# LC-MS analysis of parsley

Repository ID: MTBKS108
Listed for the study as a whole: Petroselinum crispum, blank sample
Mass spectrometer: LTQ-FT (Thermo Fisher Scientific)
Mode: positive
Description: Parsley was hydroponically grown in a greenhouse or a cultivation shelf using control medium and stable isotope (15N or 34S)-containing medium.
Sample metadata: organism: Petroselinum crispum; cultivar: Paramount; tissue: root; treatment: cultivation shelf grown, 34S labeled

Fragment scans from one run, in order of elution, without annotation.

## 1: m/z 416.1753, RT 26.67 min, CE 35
1) (133.0854 1)
2) (144.9886 1)
3) (151.9848 1)
4) (155.1357 1)
5) (159.0690 1)
6) (163.0363 4)
7) (169.0040 2)
8) (215.0927 1)
9) (222.7908 4)
10) (234.1100 2)
11) (248.2263 1)
12) (287.2978 1)
13) (301.2422 1)
14) (302.3059 1)
15) (303.0366 4)
16) (320.8228 71)
17) (323.7947 2)
18) (338.3267 15)
19) (339.0046 100)
20) (346.1168 1)
21) (347.8501 1)
22) (356.2865 2)
23) (359.7160 2)
24) (362.0785 1)
25) (362.9532 1)
26) (372.3006 2)
27) (380.2119 5)
28) (380.8618 2)
29) (383.1378 2)
30) (386.1049 2)
31) (389.0139 1)
32) (394.2551 2)
33) (397.3381 6)
34) (398.4008 21)
35) (399.2039 3)
36) (408.3854 1)

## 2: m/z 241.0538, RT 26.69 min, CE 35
1) (82.9469 2)
2) (100.9485 5)
3) (134.9167 5)
4) (152.9516 1)
5) (223.0357 100)

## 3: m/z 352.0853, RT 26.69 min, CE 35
1) (171.9972 12)
2) (189.9839 100)

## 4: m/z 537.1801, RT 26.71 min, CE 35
1) (180.9196 42)
2) (206.2482 6)
3) (253.0409 5)
4) (269.3334 7)
5) (277.2396 5)
6) (303.0095 6)
7) (311.2470 10)
8) (320.7405 43)
9) (334.3961 15)
10) (336.8964 8)
11) (339.1953 46)
12) (343.1467 8)
13) (360.8544 62)
14) (369.1655 8)
15) (374.3229 7)
16) (375.1725 13)
17) (389.2824 7)
18) (390.2166 5)
19) (401.9691 8)
20) (404.9589 5)
21) (407.4125 32)
22) (408.2538 29)
23) (414.9462 8)
24) (425.3047 5)
25) (431.0449 10)
26) (473.2497 8)
27) (474.8310 14)
28) (475.6823 10)
29) (477.2973 22)
30) (490.9738 20)
31) (498.1046 5)
32) (500.5148 10)
33) (518.8586 100)
34) (519.6297 14)
35) (524.3768 28)
36) (527.4114 15)

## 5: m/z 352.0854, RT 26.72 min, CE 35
1) (171.9802 12)
2) (190.0105 100)

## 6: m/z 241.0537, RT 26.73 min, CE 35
1) (83.0586 2)
2) (101.0332 6)
3) (135.0058 5)
4) (152.9380 2)
5) (223.0157 100)

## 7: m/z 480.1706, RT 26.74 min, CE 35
1) (149.9431 12)
2) (151.0149 14)
3) (169.0703 91)
4) (189.0820 11)
5) (192.9949 28)
6) (205.0515 15)
7) (210.9825 20)
8) (223.0313 5)
9) (235.0457 65)
10) (240.9512 4)
11) (247.1547 35)
12) (253.2235 6)
13) (259.1511 8)
14) (265.0626 100)
15) (283.1631 36)
16) (292.2000 5)
17) (294.3637 6)
18) (295.0579 11)
19) (300.8740 55)
20) (308.8221 8)
21) (312.1679 10)
22) (315.1609 9)
23) (330.6853 63)
24) (333.2911 9)
25) (348.1866 25)
26) (382.1018 4)
27) (403.8206 5)
28) (405.2504 6)
29) (435.1683 18)
30) (436.5357 4)
31) (444.0703 6)
32) (446.1307 3)
33) (461.4219 12)
34) (462.1219 27)
35) (462.9245 5)
36) (471.9758 4)

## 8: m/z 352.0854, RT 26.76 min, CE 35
1) (172.0815 13)
2) (190.0045 100)

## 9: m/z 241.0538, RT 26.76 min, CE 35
1) (83.0041 2)
2) (101.0441 5)
3) (134.9149 6)
4) (152.9602 2)
5) (222.9882 100)

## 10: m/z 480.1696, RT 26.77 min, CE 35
1) (147.0455 4)
2) (150.1917 8)
3) (151.0921 23)
4) (169.0097 92)
5) (175.1644 3)
6) (189.1900 9)
7) (193.2047 15)
8) (205.0334 7)
9) (210.9509 12)
10) (218.9121 7)
11) (235.0439 36)
12) (247.0753 23)
13) (253.1888 5)
14) (259.1814 4)
15) (265.0741 100)
16) (277.1267 4)
17) (282.9319 24)
18) (294.9746 20)
19) (300.0728 3)
20) (301.0306 32)
21) (302.0470 3)
22) (312.1610 18)
23) (315.3670 2)
24) (331.3297 7)
25) (333.2607 8)
26) (348.0680 22)
27) (350.4224 5)
28) (360.2075 3)
29) (365.1996 3)
30) (434.1967 6)
31) (435.3779 12)
32) (436.0962 3)
33) (461.1943 4)
34) (462.3217 14)
35) (463.5208 4)
36) (470.9888 4)

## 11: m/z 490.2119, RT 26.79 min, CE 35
1) (181.1137 1)
2) (229.0061 1)
3) (264.9823 8)
4) (273.3105 1)
5) (295.1719 3)
6) (343.1724 100)
7) (360.4181 1)
8) (361.0939 11)
9) (415.2716 13)
10) (426.8016 2)
11) (442.0175 2)
12) (454.2921 2)
13) (471.1558 3)
14) (472.2239 9)
15) (475.5336 2)

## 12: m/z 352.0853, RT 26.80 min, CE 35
1) (171.9986 13)
2) (190.0175 100)
3) (334.1159 1)

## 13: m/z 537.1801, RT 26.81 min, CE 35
1) (162.9927 19)
2) (180.9601 32)
3) (195.0930 6)
4) (276.9192 9)
5) (302.7079 13)
6) (307.1487 18)
7) (310.2844 12)
8) (321.1402 38)
9) (334.3438 20)
10) (339.1666 100)
11) (342.8435 7)
12) (357.2785 10)
13) (361.0403 70)
14) (375.3406 10)
15) (389.4504 11)
16) (407.0091 7)
17) (408.2944 19)
18) (413.1476 13)
19) (415.2025 6)
20) (416.2056 17)
21) (417.3683 7)
22) (418.3564 7)
23) (425.1815 16)
24) (437.2523 9)
25) (452.3292 6)
26) (456.9417 9)
27) (465.0209 7)
28) (475.3723 21)
29) (476.1783 17)
30) (500.6938 8)
31) (502.6507 17)
32) (507.6728 7)
33) (514.6744 29)
34) (518.7042 67)
35) (519.4928 52)
36) (520.5520 17)

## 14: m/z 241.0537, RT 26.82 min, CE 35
1) (82.9895 1)
2) (100.9443 5)
3) (134.9211 5)
4) (152.8436 2)
5) (223.0187 100)

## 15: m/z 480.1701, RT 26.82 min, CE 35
1) (147.0377 2)
2) (150.0567 5)
3) (150.9646 20)
4) (169.0317 80)
5) (189.1273 11)
6) (193.0880 17)
7) (205.2521 5)
8) (210.9873 12)
9) (219.1982 8)
10) (231.8745 4)
11) (235.0587 41)
12) (247.0939 28)
13) (258.8065 10)
14) (265.0023 100)
15) (277.0258 9)
16) (282.9900 33)
17) (294.9347 13)
18) (300.3300 6)
19) (301.0747 28)
20) (303.1613 3)
21) (312.1305 17)
22) (315.1334 8)
23) (318.2791 3)
24) (330.3035 25)
25) (330.9615 45)
26) (333.1692 3)
27) (348.1484 17)
28) (375.3137 3)
29) (398.9318 3)
30) (408.1395 3)
31) (416.3564 3)
32) (435.3253 28)
33) (436.3253 8)
34) (443.3183 4)
35) (445.2538 4)
36) (462.2556 16)

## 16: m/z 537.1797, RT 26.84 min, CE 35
1) (163.0406 13)
2) (178.8810 7)
3) (181.0151 7)
4) (197.0509 9)
5) (201.1367 9)
6) (265.0311 10)
7) (289.0577 8)
8) (295.1635 8)
9) (302.8393 20)
10) (311.0532 7)
11) (320.9883 100)
12) (339.1057 40)
13) (348.3704 7)
14) (356.1641 7)
15) (356.9147 14)
16) (361.0166 35)
17) (369.9676 11)
18) (375.0679 26)
19) (376.1929 10)
20) (377.2573 8)
21) (404.1888 7)
22) (405.2365 13)
23) (408.1259 7)
24) (436.9881 12)
25) (439.2663 10)
26) (448.2383 7)
27) (449.1265 7)
28) (450.2402 6)
29) (451.4191 19)
30) (467.4404 18)
31) (472.4706 19)
32) (475.2000 22)
33) (500.6595 22)
34) (519.1542 98)
35) (519.9673 7)
36) (528.5919 13)

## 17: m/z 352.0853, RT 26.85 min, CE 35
1) (171.9743 14)
2) (190.0501 100)
3) (334.1675 1)

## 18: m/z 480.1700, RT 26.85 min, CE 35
1) (147.0703 5)
2) (150.0263 6)
3) (151.0280 15)
4) (169.0819 100)
5) (175.0134 6)
6) (187.1170 2)
7) (189.1786 7)
8) (192.9796 20)
9) (205.0084 3)
10) (210.9921 11)
11) (219.1688 3)
12) (235.0680 42)
13) (247.0856 23)
14) (258.9307 17)
15) (265.1074 75)
16) (282.9298 32)
17) (294.9834 22)
18) (300.7968 52)
19) (311.9803 8)
20) (315.7970 3)
21) (318.1023 2)
22) (329.1091 3)
23) (330.3788 33)
24) (330.9953 32)
25) (348.1187 18)
26) (351.2492 6)
27) (375.1107 3)
28) (379.2044 3)
29) (393.2993 2)
30) (405.2572 3)
31) (419.0818 2)
32) (419.9113 3)
33) (435.3110 23)
34) (436.3126 5)
35) (461.8663 17)
36) (462.6804 3)

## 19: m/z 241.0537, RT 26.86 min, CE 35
1) (82.9938 2)
2) (101.0276 6)
3) (134.9962 5)
4) (152.8623 2)
5) (223.0050 100)

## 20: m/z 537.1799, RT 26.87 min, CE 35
1) (163.1089 21)
2) (180.9966 54)
3) (264.0866 14)
4) (265.1096 7)
5) (274.2316 11)
6) (289.2313 5)
7) (294.7386 7)
8) (303.2041 6)
9) (310.1505 11)
10) (312.1509 35)
11) (321.0623 77)
12) (328.2112 6)
13) (336.9149 7)
14) (339.1005 100)
15) (356.1633 6)
16) (360.0400 18)
17) (360.8414 41)
18) (362.9720 16)
19) (374.7671 32)
20) (386.4511 8)
21) (389.3469 5)
22) (392.8398 11)
23) (421.2753 19)
24) (426.0803 8)
25) (439.0854 10)
26) (457.0787 6)
27) (463.3347 14)
28) (472.0332 5)
29) (475.5098 25)
30) (483.5770 5)
31) (489.3102 8)
32) (493.2536 9)
33) (501.1272 41)
34) (518.4855 55)
35) (519.3359 59)
36) (528.0218 7)

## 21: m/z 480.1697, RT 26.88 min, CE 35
1) (147.0308 5)
2) (149.9657 9)
3) (150.9706 15)
4) (169.0332 84)
5) (175.1486 2)
6) (189.1454 6)
7) (193.1040 24)
8) (205.0514 5)
9) (210.9609 20)
10) (219.0985 5)
11) (235.0852 44)
12) (240.9759 3)
13) (247.0464 32)
14) (252.9366 2)
15) (258.8976 17)
16) (265.0287 100)
17) (276.8096 3)
18) (282.3449 4)
19) (283.0436 32)
20) (295.3011 10)
21) (300.2129 11)
22) (300.9700 52)
23) (310.3127 2)
24) (311.9785 11)
25) (317.1425 2)
26) (329.8770 12)
27) (330.8414 46)
28) (333.2625 2)
29) (339.1084 2)
30) (348.1315 30)
31) (361.7632 3)
32) (368.1711 3)
33) (435.3020 37)
34) (436.2570 12)
35) (461.0743 5)
36) (462.1859 16)

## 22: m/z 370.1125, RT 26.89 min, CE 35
1) (162.1488 6)
2) (190.0134 6)
3) (208.0031 100)
4) (254.2853 2)
5) (258.8218 2)
6) (294.9351 3)
7) (296.0597 1)
8) (309.1248 1)
9) (317.0662 2)
10) (320.1318 1)
11) (321.2512 1)
12) (327.2173 5)
13) (328.2975 1)
14) (335.1902 2)
15) (342.2834 1)
16) (351.0758 5)
17) (352.1021 6)
18) (352.9544 4)
19) (360.8819 2)

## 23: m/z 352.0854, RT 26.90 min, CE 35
1) (171.9626 14)
2) (189.9798 100)
3) (334.1200 2)

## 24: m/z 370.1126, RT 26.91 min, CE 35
1) (162.0472 5)
2) (190.0063 6)
3) (208.1013 100)
4) (254.2548 2)
5) (258.9049 1)
6) (294.7842 1)
7) (324.2170 1)
8) (327.0516 4)
9) (328.1428 1)
10) (351.2816 1)
11) (352.2258 4)
12) (353.0607 3)
13) (361.1951 4)

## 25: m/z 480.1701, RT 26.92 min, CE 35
1) (146.9324 8)
2) (150.1423 12)
3) (151.0664 19)
4) (169.0094 79)
5) (175.1471 5)
6) (189.0677 6)
7) (193.0120 45)
8) (204.9944 8)
9) (211.0369 19)
10) (219.2037 5)
11) (235.0459 47)
12) (247.0967 24)
13) (259.0699 4)
14) (265.0456 100)
15) (276.7315 4)
16) (282.9810 35)
17) (294.9205 12)
18) (301.2310 8)
19) (304.3417 4)
20) (312.2221 16)
21) (318.1277 5)
22) (330.2676 37)
23) (330.9503 54)
24) (333.3215 13)
25) (348.2287 20)
26) (363.4349 3)
27) (380.0625 3)
28) (383.3208 3)
29) (393.2607 5)
30) (396.0249 3)
31) (405.2102 3)
32) (416.3421 5)
33) (435.2708 53)
34) (436.3242 19)
35) (444.9263 4)
36) (462.3293 12)

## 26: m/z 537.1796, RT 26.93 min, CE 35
1) (159.1048 13)
2) (162.9539 23)
3) (181.0462 52)
4) (183.9059 10)
5) (199.0742 6)
6) (205.0539 6)
7) (277.1777 14)
8) (289.1865 7)
9) (303.0976 7)
10) (310.1829 5)
11) (319.6901 7)
12) (320.9025 78)
13) (338.0403 16)
14) (339.1114 80)
15) (341.1066 7)
16) (341.8550 8)
17) (354.2191 6)
18) (357.0648 19)
19) (360.8401 100)
20) (369.0114 8)
21) (378.8469 6)
22) (398.1974 15)
23) (403.1936 5)
24) (418.9980 7)
25) (429.0696 6)
26) (447.3582 25)
27) (450.3391 5)
28) (470.7015 8)
29) (472.4966 21)
30) (500.1688 10)
31) (501.1987 8)
32) (503.4427 6)
33) (508.4406 6)
34) (518.2856 22)
35) (519.2756 78)
36) (528.0085 22)

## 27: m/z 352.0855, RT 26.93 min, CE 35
1) (172.0542 13)
2) (189.9726 100)
3) (277.1171 1)
4) (333.2721 1)
5) (334.1075 2)
6) (342.7874 3)

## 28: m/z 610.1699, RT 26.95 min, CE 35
1) (319.2274 27)
2) (373.0784 1)
3) (448.1384 100)
4) (481.1421 7)
5) (535.2198 1)
6) (591.2871 1)
7) (592.3370 3)

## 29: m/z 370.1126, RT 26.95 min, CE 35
1) (162.0751 7)
2) (190.0502 5)
3) (208.0152 100)
4) (254.1849 2)
5) (295.0306 3)
6) (327.2529 2)
7) (333.3027 1)
8) (353.3913 2)

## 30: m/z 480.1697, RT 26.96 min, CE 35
1) (146.9511 7)
2) (149.9906 9)
3) (151.0096 30)
4) (169.0311 78)
5) (188.9817 7)
6) (193.0159 24)
7) (205.0176 5)
8) (211.0251 21)
9) (219.2573 5)
10) (231.2228 5)
11) (234.9692 49)
12) (247.1623 34)
13) (255.1536 4)
14) (259.1743 9)
15) (264.9948 87)
16) (282.9629 37)
17) (295.1179 18)
18) (300.3076 11)
19) (301.0511 35)
20) (310.2288 4)
21) (312.1594 17)
22) (329.8990 7)
23) (331.1325 15)
24) (333.2005 7)
25) (348.2536 8)
26) (350.9941 3)
27) (375.4054 3)
28) (393.3290 4)
29) (416.9872 5)
30) (428.8738 3)
31) (435.3097 100)
32) (436.3629 34)
33) (461.4287 4)
34) (462.2934 24)
35) (463.1500 5)
36) (470.9093 4)
